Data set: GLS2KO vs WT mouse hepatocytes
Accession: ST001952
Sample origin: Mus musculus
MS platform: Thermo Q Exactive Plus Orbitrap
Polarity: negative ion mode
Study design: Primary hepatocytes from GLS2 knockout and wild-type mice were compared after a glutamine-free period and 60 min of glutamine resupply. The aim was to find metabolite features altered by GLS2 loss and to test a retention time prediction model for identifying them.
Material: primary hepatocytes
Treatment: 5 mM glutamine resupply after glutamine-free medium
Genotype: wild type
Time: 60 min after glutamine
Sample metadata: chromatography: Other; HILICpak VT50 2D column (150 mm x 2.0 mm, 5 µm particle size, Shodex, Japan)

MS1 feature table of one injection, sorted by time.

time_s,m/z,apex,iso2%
690,126.557,4.6e4,-
693,100.961,5.4e4,-
695,126.213,4.7e4,-
697,127.052,2.0e5,-
698,126.925,1.1e5,-
699,127.602,6.9e4,-
700,85.005,2.0e5,-
700,126.925,1.6e5,-
700,72.993,9.7e4,-
700,126.884,8.6e4,-
701,127.052,1.8e5,-
701,126.859,8.1e4,-
702,128.036,1.8e5,-
702,126.885,1.4e5,-
702,126.952,7.8e4,-
702,126.859,6.4e4,-
703,69.010,1.2e5,-
703,89.025,1.1e5,-
704,126.214,5.1e4,-
704,126.886,4.5e4,-
705,76.012,6.9e4,-
706,126.885,1.1e5,-
706,126.214,8.1e4,-
708,99.050,6.9e4,-
708,98.849,6.1e4,-
708,74.942,5.0e4,-
709,75.075,5.6e4,-
709,127.254,4.4e4,-
710,100.961,5.2e4,-
710,102.020,4.9e4,-
710,91.004,2.9e5,-
710,101.025,2.0e5,-
710,85.005,1.8e5,-
710,69.010,1.2e5,-
710,127.602,8.2e4,-
710,142.051,8.0e4,-
710,102.957,7.7e4,-
713,126.952,7.9e4,-
716,127.052,2.5e5,-
717,242.076,2.4e5,-
717,323.984,8.8e4,-
718,128.035,1.8e5,-
718,126.859,7.6e4,-
719,99.050,4.3e4,-
720,91.004,2.2e5,-
720,126.926,4.3e4,-
721,127.602,6.8e4,-
721,310.064,6.3e4,-
724,69.010,1.1e5,-
724,91.004,2.1e5,-
727,69.010,1.0e5,-
727,126.925,1.0e5,-
727,74.025,4.3e4,-
728,126.886,1.3e5,-
728,98.849,6.7e4,-
728,99.050,6.3e4,-
729,126.885,1.4e5,-
730,126.925,1.1e5,-
731,126.213,6.8e4,-
734,127.602,4.8e4,-
735,91.004,2.8e5,-
735,69.010,1.4e5,-
735,89.025,1.2e5,-
735,72.993,1.1e5,-
735,126.952,7.6e4,-
735,127.255,5.6e4,-
735,186.078,4.9e4,-
736,101.025,2.0e5,-
736,187.109,7.3e4,-
738,126.926,8.9e4,-
739,85.005,1.7e5,-
739,102.957,7.3e4,-
741,98.849,7.3e4,-
741,99.050,5.9e4,-
741,74.942,4.5e4,-
742,126.760,2.9e5,-
742,126.760,1.3e5,-
743,174.089,1.2e5,-
745,126.952,8.0e4,-
745,127.255,4.5e4,-
746,69.010,1.1e5,-
747,127.052,2.3e5,-
749,126.926,5.0e4,-
753,126.214,8.4e4,-
753,127.603,8.3e4,-
754,116.935,1.6e5,-
754,142.996,1.5e5,-
754,119.035,1.0e5,-
755,158.083,8.3e4,-
755,126.557,7.2e4,-
757,126.925,1.5e5,-
757,126.952,9.1e4,-
757,99.050,5.6e4,-
757,100.961,5.2e4,-
758,126.885,1.0e5,-
758,126.760,1.9e5,-
758,112.052,4.2e4,-
759,127.052,1.8e5,-
759,69.010,1.3e5,-
759,72.993,9.9e4,-
